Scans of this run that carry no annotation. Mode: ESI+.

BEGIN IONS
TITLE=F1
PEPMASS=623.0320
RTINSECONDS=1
269.9242 4
289.9316 5
331.9445 10
351.9506 7
353.9484 4
373.9560 4
393.9637 20
395.9571 4
413.9717 11
415.9663 11
455.9827 15
457.9785 5
475.9908 18
477.9859 30
540.0042 79
541.0050 10
558.0159 27
623.0323 100
END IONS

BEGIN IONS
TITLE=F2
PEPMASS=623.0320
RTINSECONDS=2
125.9668 4
289.9320 5
331.9441 8
351.9525 8
353.9470 4
393.9643 19
413.9702 12
415.9672 12
455.9821 16
457.9765 5
475.9912 19
477.9855 32
540.0043 81
541.0085 9
558.0150 28
623.0323 100
END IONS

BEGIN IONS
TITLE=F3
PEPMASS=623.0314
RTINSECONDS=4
287.9359 4
289.9306 4
331.9438 9
351.9519 9
353.9455 5
391.9690 4
393.9637 18
395.9606 4
413.9698 11
415.9662 12
455.9817 15
457.9792 6
475.9907 17
477.9857 32
478.9842 4
540.0035 81
541.0069 11
558.0140 27
623.0318 100
END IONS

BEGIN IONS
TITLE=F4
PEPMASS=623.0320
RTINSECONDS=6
267.9285 3
289.9318 5
290.9163 5
329.9495 4
331.9437 12
351.9518 8
393.9637 14
395.9568 4
413.9710 11
415.9674 11
455.9825 15
457.9781 5
475.9906 16
477.9849 31
478.9851 4
540.0040 75
541.0067 9
558.0143 23
623.0316 100
END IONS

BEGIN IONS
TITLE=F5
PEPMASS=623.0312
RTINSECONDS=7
289.9299 4
329.9496 4
331.9438 7
351.9512 5
353.9484 4
373.9552 4
393.9630 15
413.9715 11
415.9644 11
455.9835 15
457.9793 4
475.9879 13
477.9842 31
540.0039 77
541.0099 8
558.0142 22
623.0319 100
END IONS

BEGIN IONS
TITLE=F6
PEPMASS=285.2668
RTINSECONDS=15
84.9337 4
110.0483 14
114.0309 9
124.0514 9
129.0407 5
138.9433 7
141.0806 5
155.0501 4
156.9527 4
175.0548 4
180.8914 4
181.9947 4
185.0742 100
186.0742 5
198.9149 4
199.9998 5
204.8814 4
208.9825 5
209.0195 8
212.9844 12
215.0787 5
221.0929 4
END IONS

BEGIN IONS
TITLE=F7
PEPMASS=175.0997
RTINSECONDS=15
70.0360 100
71.0200 3
71.0394 4
72.0526 2
112.0621 3
116.0466 10
130.0745 19
158.0711 3
175.1002 5
END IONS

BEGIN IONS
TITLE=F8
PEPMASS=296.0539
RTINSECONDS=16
71.0445 3
86.0690 28
104.0816 100
105.0860 6
144.0415 2
212.8354 3
222.0036 2
236.9773 19
238.9733 2
251.0162 2
296.0532 9
END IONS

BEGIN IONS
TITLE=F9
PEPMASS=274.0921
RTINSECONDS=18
70.0362 3
84.0175 10
84.0532 3
104.0820 40
105.0845 3
112.0621 6
116.0467 8
130.0265 5
130.0716 5
134.0439 2
144.0795 13
151.0666 3
158.0709 5
175.1003 11
184.0456 100
185.0494 6
186.0436 5
187.0184 93
188.0240 6
189.0168 6
215.0128 4
274.0919 16
END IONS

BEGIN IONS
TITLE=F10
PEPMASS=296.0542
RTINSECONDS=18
70.0356 6
72.0524 6
85.0195 4
86.0693 20
97.0005 6
97.0518 4
102.0289 5
104.0810 100
105.0841 7
114.0307 4
116.0471 14
118.0614 8
127.0152 4
130.0291 6
138.0353 5
148.0388 8
184.0449 73
230.0880 6
236.9763 19
260.1014 6
294.1794 7
296.0546 9
END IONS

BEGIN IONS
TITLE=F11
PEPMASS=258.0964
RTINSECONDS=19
71.0444 3
86.0693 24
98.9582 14
104.0815 72
105.0848 4
124.9765 100
125.9807 2
126.0435 2
138.0691 4
166.0425 13
184.0546 56
185.0576 3
258.0951 5
END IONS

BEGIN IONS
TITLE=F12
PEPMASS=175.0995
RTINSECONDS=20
68.9674 18
70.0361 100
71.0402 8
72.0523 4
82.0365 3
86.0341 5
86.9806 3
96.0182 3
98.0356 5
110.0714 5
110.9828 15
112.0500 4
114.0313 11
115.0123 3
116.0466 13
128.0834 11
129.0901 4
130.0754 18
138.9806 6
141.0408 3
158.0700 5
175.1003 9
END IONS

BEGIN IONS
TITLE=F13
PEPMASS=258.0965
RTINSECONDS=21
84.0179 5
84.0530 3
86.0689 21
96.0179 4
98.9576 16
104.0817 69
105.0859 5
110.0433 2
112.0266 6
124.9764 100
127.0266 2
130.0271 7
138.0693 8
155.0618 3
166.0421 16
184.0546 61
185.0578 5
258.0963 4
END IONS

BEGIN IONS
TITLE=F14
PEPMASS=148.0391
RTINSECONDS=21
60.9807 7
68.9670 12
70.0359 3
73.9969 3
82.0406 3
84.0170 100
84.0548 7
85.0009 3
85.0207 5
86.0329 7
86.9791 5
86.9971 4
91.0275 17
95.0220 3
103.0274 5
104.0275 4
119.0244 9
120.0552 4
130.0264 2
130.0736 3
133.0079 6
137.0826 2
END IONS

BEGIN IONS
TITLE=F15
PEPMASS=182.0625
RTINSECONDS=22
77.0104 7
91.0276 100
92.0307 7
95.0230 48
96.0260 4
103.0285 3
104.0817 5
105.0198 7
107.0243 17
109.0393 4
117.0328 2
118.0410 7
119.0253 60
120.0290 5
123.0204 49
124.0237 5
136.0533 56
137.0563 7
147.0220 7
165.0344 2
END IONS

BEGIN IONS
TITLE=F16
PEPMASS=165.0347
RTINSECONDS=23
65.0097 4
77.0107 35
91.0274 33
94.0140 4
95.0224 100
96.0258 6
103.0286 11
105.0195 18
107.0504 4
110.0440 4
119.0249 37
120.0350 4
123.0210 40
124.0270 7
END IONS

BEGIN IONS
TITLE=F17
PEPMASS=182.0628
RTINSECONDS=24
77.0094 9
91.0274 100
92.0316 8
95.0232 32
96.0261 4
103.0282 3
104.0809 6
105.0184 4
107.0246 22
109.0407 3
118.0405 5
119.0250 64
120.0301 5
123.0201 41
124.0225 3
136.0527 51
137.0558 6
147.0212 4
END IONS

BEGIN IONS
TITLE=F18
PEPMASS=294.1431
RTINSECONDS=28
86.0686 10
87.0041 7
88.0124 8
97.0031 4
112.0146 10
127.0155 12
128.0833 13
132.0788 5
143.0367 11
161.0483 20
164.0870 5
166.0539 5
170.0976 6
182.0980 4
210.0970 5
212.1110 29
220.0641 5
230.1231 100
231.1269 11
258.1200 41
259.1221 5
276.1309 17
END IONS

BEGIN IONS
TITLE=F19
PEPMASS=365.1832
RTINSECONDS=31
86.0688 14
110.0480 7
128.0829 10
136.0520 10
156.0492 7
164.0870 80
168.0461 22
168.0816 11
194.0973 10
196.1145 13
203.1217 8
212.1111 38
213.1061 13
216.0705 7
230.1215 100
231.1256 18
234.0792 8
281.1362 86
282.1388 16
311.1479 15
329.1579 18
330.1610 7
END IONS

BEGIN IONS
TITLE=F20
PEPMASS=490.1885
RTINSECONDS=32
84.9991 6
120.0567 23
127.0157 6
132.0576 6
143.0357 7
145.0268 6
166.0650 19
171.1302 5
178.0670 6
187.0907 4
198.0722 4
240.0376 7
244.0866 7
246.0971 19
247.1090 4
264.1086 28
265.1093 6
282.1199 6
292.1074 100
293.1079 24
310.1181 78
311.1205 16
END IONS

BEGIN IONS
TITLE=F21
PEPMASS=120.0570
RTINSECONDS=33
77.0108 52
78.0139 5
91.0271 42
92.0319 3
93.0438 4
95.0230 18
102.0223 9
103.0283 100
104.0336 12
105.0193 44
106.0219 4
118.0407 7
120.0570 15
END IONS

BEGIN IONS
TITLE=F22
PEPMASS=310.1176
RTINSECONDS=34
87.0049 9
91.0266 18
96.9998 8
103.0285 17
105.0439 9
107.0230 11
112.0146 15
120.0571 100
127.0170 9
130.0423 9
131.0271 12
132.0578 75
136.0550 13
143.0400 11
144.0587 20
161.0490 22
162.0720 11
166.0663 20
213.1075 24
246.0985 27
264.1097 47
292.1028 26
END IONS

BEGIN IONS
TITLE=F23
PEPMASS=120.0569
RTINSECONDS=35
77.0106 39
91.0278 45
92.0305 4
93.0458 5
94.0389 3
95.0226 17
96.0261 5
102.0212 10
103.0288 100
104.0333 13
105.0196 44
106.0205 3
117.0270 3
118.0410 16
120.0561 9
END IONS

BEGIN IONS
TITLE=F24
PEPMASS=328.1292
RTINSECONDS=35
91.0270 11
97.0028 8
103.0285 10
112.0146 11
120.0572 66
130.0422 11
132.0582 66
143.0358 12
144.0591 18
156.0606 8
161.0478 20
162.0709 18
166.0665 23
178.0677 17
198.0735 11
244.0835 13
246.0976 31
264.1095 100
265.1125 12
292.1057 70
293.1089 10
310.1164 28
END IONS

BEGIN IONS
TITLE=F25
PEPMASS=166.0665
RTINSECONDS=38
77.0103 7
79.0264 3
84.9320 2
91.0280 6
93.0438 5
95.0226 4
103.0287 73
104.0320 5
105.0193 6
107.0250 2
119.0480 2
120.0568 100
121.0609 11
END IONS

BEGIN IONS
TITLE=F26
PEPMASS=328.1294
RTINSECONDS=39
91.0263 12
97.0026 14
103.0288 10
112.0153 15
120.0571 98
130.0420 18
131.0252 13
132.0576 71
143.0344 21
144.0600 17
156.0598 10
161.0485 37
162.0712 26
166.0667 24
178.0671 12
198.0735 13
244.0828 17
246.0976 40
264.1090 100
265.1128 24
292.1061 85
310.1180 39
END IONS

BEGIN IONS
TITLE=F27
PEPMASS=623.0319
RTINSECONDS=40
269.9224 4
331.9452 7
351.9536 6
393.9643 16
413.9708 11
415.9664 11
455.9824 15
475.9896 13
477.9848 28
478.9879 4
540.0038 77
541.0043 8
558.0140 26
623.0322 100
END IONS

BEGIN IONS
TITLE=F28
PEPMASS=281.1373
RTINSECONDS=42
72.0520 15
81.0151 6
84.0153 4
84.0523 8
91.0272 18
98.0710 4
110.0374 5
116.0458 4
119.0256 21
120.0308 5
120.0589 8
123.0562 13
136.0533 100
137.0579 12
147.0252 4
151.0731 4
156.0687 4
165.0379 14
182.0626 5
209.0858 4
END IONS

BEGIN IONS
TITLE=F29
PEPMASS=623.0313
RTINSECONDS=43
269.9221 5
289.9305 7
290.9161 4
291.9278 4
329.9474 4
331.9450 12
351.9510 7
353.9459 5
373.9547 4
393.9644 19
413.9700 14
415.9684 14
455.9818 16
457.9814 4
475.9901 19
477.9851 35
478.9857 4
540.0041 88
541.0039 9
558.0148 30
623.0316 100
END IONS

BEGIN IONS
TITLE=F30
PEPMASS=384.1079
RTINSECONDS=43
136.0391 14
148.0391 3
162.0566 22
163.0578 4
188.0393 12
192.0334 14
206.0500 14
234.0471 11
252.0590 100
253.0618 11
384.1046 3
END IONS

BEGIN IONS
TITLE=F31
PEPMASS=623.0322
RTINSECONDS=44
289.9328 4
331.9441 9
351.9514 7
353.9471 6
393.9629 15
413.9680 9
415.9683 10
455.9827 16
457.9776 6
475.9896 18
477.9853 31
540.0043 77
541.0072 11
558.0152 28
623.0311 100
END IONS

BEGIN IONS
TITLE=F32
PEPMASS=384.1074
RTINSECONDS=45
136.0396 11
148.0401 3
162.0584 24
163.0602 3
188.0375 15
192.0347 13
206.0507 11
234.0472 14
235.0492 3
252.0589 100
253.0602 9
384.1044 3
END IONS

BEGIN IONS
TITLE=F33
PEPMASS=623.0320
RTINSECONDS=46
289.9307 5
291.9292 4
331.9427 10
351.9504 8
393.9634 17
413.9697 9
415.9673 13
455.9810 16
457.9786 5
475.9892 19
477.9848 33
478.9812 4
540.0039 87
541.0050 11
558.0164 25
623.0311 100
END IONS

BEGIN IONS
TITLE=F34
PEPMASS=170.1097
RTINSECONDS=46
70.0366 19
79.0249 14
81.0428 4
84.9333 5
95.0346 25
96.0556 7
107.0227 4
111.0579 9
138.0801 100
139.0850 7
170.1081 10
END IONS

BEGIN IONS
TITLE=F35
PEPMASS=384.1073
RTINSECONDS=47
120.0569 8
136.0389 8
148.0403 4
162.0566 24
188.0379 18
189.0450 2
192.0340 13
198.0732 5
202.0663 2
206.0503 10
228.0879 2
234.0476 16
235.0485 2
246.1001 2
252.0586 100
253.0631 8
254.0649 3
264.1143 3
297.1350 2
301.1052 5
349.1317 2
384.1059 3
END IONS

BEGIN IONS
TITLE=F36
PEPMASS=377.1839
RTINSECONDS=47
116.0464 12
128.0477 4
148.9903 3
150.0704 14
156.0836 3
180.0808 9
184.0782 6
194.0629 3
198.0942 23
199.1014 7
200.1101 3
215.1208 8
216.1073 100
217.1092 14
234.1184 5
242.0917 11
293.1376 33
294.1397 6
323.1470 5
341.1606 21
342.1643 3
359.1739 7
END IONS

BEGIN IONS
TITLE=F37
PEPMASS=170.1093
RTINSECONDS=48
70.0369 53
72.0274 6
79.0253 11
95.0337 18
96.0570 20
124.0870 6
138.0797 100
139.0818 15
170.1097 11
END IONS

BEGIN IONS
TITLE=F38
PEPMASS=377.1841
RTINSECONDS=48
84.0538 4
116.0461 11
120.0595 6
130.0636 5
130.9783 5
150.0720 18
180.0831 9
184.0783 6
194.0623 3
198.0964 10
199.1004 7
200.1091 4
216.1066 100
217.1091 18
242.0901 6
260.1031 4
293.1389 50
294.1393 8
323.1459 7
341.1625 33
342.1654 10
359.1782 9
END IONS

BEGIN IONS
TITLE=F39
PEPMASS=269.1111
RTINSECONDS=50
70.0356 18
73.0548 7
80.0218 25
91.0275 7
94.0407 10
97.0496 12
114.0776 11
118.0422 14
120.0576 28
121.0609 7
122.0730 100
136.0413 26
139.1006 10
147.0696 15
162.0853 20
164.0995 23
165.0809 10
166.0653 16
174.0768 7
181.1260 33
192.0533 7
269.1119 12
END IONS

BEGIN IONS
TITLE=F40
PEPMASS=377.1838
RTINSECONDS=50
70.0366 7
72.0512 9
85.0590 8
114.0652 11
116.0445 11
129.0754 6
150.0690 15
156.0818 5
180.0892 10
198.0960 28
198.1454 7
199.0562 6
199.1003 10
201.1126 8
216.1068 100
217.1127 11
242.0868 5
293.1343 29
323.1453 8
341.1610 27
342.1646 8
359.1730 9
END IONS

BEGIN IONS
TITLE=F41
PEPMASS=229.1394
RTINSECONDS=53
69.0416 7
70.0360 83
81.0438 4
86.0688 69
91.0266 6
93.0430 4
95.0461 5
105.0344 4
109.0443 6
110.0473 4
116.0467 100
117.0502 6
118.0393 7
118.9191 4
120.0571 24
121.0601 6
147.0704 4
154.0646 8
168.0804 5
170.0840 4
227.0686 14
END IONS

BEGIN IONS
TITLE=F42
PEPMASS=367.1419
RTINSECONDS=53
130.0423 30
132.0581 24
144.0591 38
146.0387 61
147.0428 12
156.0600 37
168.0607 17
170.0405 15
172.0423 10
183.0728 19
188.0527 100
189.0573 9
202.0678 9
218.0504 12
229.0807 53
230.0650 10
258.0997 21
276.1117 15
303.1216 12
332.1010 26
333.1077 9
349.1338 12
END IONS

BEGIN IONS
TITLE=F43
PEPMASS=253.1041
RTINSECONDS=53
94.0029 7
107.0259 6
112.0151 8
120.0572 100
121.9992 7
122.0724 5
132.0579 5
133.0291 40
134.0350 10
144.0577 5
160.9523 9
166.0667 16
168.0022 6
169.0089 42
169.9978 13
171.0063 42
192.0711 6
192.9468 9
205.9780 59
206.9807 5
207.9710 5
END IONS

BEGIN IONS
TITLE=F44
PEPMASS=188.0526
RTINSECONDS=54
91.0271 21
115.0300 35
116.0358 5
117.0341 18
118.0412 100
119.0444 7
127.0301 4
141.0330 2
142.0432 22
143.0509 74
144.0582 22
145.0627 2
146.0392 33
147.0428 5
155.0390 8
170.0407 10
END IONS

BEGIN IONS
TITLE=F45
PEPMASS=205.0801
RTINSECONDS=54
91.0276 7
115.0299 20
116.0338 3
117.0341 12
118.0411 100
119.0440 7
130.0422 16
132.0583 29
142.0431 23
143.0510 43
144.0589 44
145.0614 3
146.0384 98
147.0417 10
155.0394 4
159.0710 17
160.0553 4
170.0402 19
171.0439 3
188.0519 17
189.0555 2
END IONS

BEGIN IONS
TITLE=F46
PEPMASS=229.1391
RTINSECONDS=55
69.0402 6
70.0364 33
72.0511 55
84.9318 5
86.0693 100
87.0700 6
95.0349 6
116.0471 100
117.0523 5
121.0560 6
130.0427 6
170.0738 5
END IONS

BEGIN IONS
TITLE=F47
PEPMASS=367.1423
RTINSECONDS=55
110.0483 9
118.0408 7
130.0428 29
132.0575 12
144.0595 31
146.0389 40
147.0443 7
156.0599 31
168.0605 9
170.0421 14
170.0772 6
172.0413 6
183.0755 10
188.0526 100
198.0738 7
202.0586 8
218.0480 16
229.0807 42
258.0980 12
276.1142 7
303.1241 8
332.1029 21
END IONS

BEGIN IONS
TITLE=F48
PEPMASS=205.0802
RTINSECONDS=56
91.0281 8
115.0300 17
116.0352 3
117.0343 12
118.0411 100
119.0447 8
130.0422 15
131.0472 2
132.0580 29
133.0618 2
142.0431 20
143.0509 42
144.0587 38
145.0628 4
146.0385 85
147.0414 7
155.0398 4
159.0715 13
160.0555 3
170.0405 17
171.0439 2
188.0520 13
END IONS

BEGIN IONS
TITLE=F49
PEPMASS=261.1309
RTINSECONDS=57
69.0423 7
84.0164 100
85.0222 8
86.0684 82
114.0316 4
120.0613 5
124.0531 6
130.0262 30
130.9770 4
132.0780 15
170.0987 16
197.1089 4
198.0948 28
199.0985 6
END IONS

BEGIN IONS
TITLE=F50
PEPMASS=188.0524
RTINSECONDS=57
91.0271 26
103.0280 3
115.0300 40
116.0361 9
117.0337 26
118.0408 100
119.0447 5
142.0424 21
143.0507 58
144.0584 20
145.0618 4
146.0381 26
155.0392 7
170.0394 8
188.0485 2
END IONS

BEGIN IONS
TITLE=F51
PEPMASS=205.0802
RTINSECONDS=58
91.0280 7
115.0299 20
116.0326 2
117.0343 14
118.0412 100
119.0435 11
130.0420 18
132.0581 34
133.0624 3
142.0430 22
143.0512 37
144.0588 35
145.0621 4
146.0384 83
147.0413 8
155.0388 6
159.0720 12
170.0403 20
171.0444 2
188.0519 12
END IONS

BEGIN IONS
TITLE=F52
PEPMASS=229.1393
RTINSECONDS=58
70.0356 26
71.0405 3
79.0279 4
86.0691 32
93.0445 3
116.0465 100
117.0494 6
118.9178 3
136.0517 4
136.9294 4
141.0781 4
148.9911 3
155.0225 4
172.0656 3
196.0884 35
217.0278 3
END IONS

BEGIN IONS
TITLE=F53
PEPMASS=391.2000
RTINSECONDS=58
86.0698 5
116.0458 6
150.0706 10
164.0869 16
184.0784 4
194.0996 7
198.0950 6
210.0954 7
212.1118 20
216.1082 14
230.1234 100
231.1266 9
242.0894 5
248.1335 6
307.1541 26
309.1691 23
337.1631 4
339.1803 5
355.1772 28
356.1824 5
357.1888 6
373.1926 6
END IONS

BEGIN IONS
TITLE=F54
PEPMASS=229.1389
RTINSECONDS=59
70.0357 24
86.0690 13
95.0342 5
116.0460 29
133.0544 2
136.0532 8
154.0663 10
196.0904 100
197.0935 13
END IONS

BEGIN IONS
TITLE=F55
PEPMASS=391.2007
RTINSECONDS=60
86.0695 4
116.0463 6
128.0834 5
150.0712 7
164.0860 17
180.0831 6
194.1001 6
196.1155 4
212.1124 13
216.1051 5
230.1233 100
231.1261 11
231.1540 5
242.0884 6
248.1370 5
263.1628 6
307.1542 25
308.1566 7
309.1680 24
355.1787 22
357.1920 5
373.1908 5
END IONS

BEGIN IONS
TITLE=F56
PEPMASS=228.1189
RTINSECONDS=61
70.0361 32
71.0363 3
85.0006 2
86.0697 12
91.0274 4
95.0327 3
108.0561 4
116.0454 21
124.0519 6
136.0542 9
154.0641 10
155.0690 3
168.0829 4
196.0902 100
197.0939 10
228.1182 16
END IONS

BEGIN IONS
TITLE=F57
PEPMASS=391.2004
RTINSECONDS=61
86.0696 5
116.0463 7
128.0834 4
150.0702 12
156.0421 4
164.0870 13
184.0798 6
194.0987 6
212.1106 23
216.1048 4
229.1385 5
230.1232 100
231.1258 11
242.0888 6
263.1623 4
307.1540 31
308.1562 6
309.1719 19
337.1661 5
355.1785 24
357.1927 4
373.1844 6
END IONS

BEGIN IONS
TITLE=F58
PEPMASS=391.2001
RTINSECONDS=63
116.0458 8
128.0836 4
164.0868 11
168.0829 5
184.0773 4
194.1042 4
196.1153 4
212.1110 15
213.1167 3
216.1066 5
229.1379 8
230.1235 100
231.1248 9
242.0873 8
248.1371 7
307.1537 26
308.1522 4
309.1669 10
355.1769 28
356.1791 4
357.1895 4
373.1885 6
END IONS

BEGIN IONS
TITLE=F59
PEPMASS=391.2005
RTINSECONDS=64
86.0703 4
116.0469 7
150.0696 4
164.0876 11
170.0981 3
212.1098 19
213.1153 4
214.1274 3
216.1078 4
229.1393 5
230.1236 100
231.1253 7
232.1252 3
242.0884 4
248.1365 6
307.1539 37
308.1544 4
309.1695 8
337.1667 5
355.1787 28
356.1825 5
373.1852 4
END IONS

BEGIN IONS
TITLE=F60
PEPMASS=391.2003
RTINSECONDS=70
116.0470 17
150.0707 21
164.0869 24
180.0812 6
182.0995 16
194.1001 10
198.0932 14
200.1084 5
210.0952 8
212.1110 19
216.1050 41
217.1086 6
230.1235 100
231.1258 13
242.0848 6
307.1537 24
308.1550 12
309.1700 42
339.1811 15
355.1760 34
357.1917 20
373.1885 8
END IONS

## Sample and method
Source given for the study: Several mushrooms species
Acquired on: impact HD
Material: mushroom fruiting body tissue
Setting: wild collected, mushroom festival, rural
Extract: methanol
Dataset: Mount Pisgah Mushrooms 2019 Samples
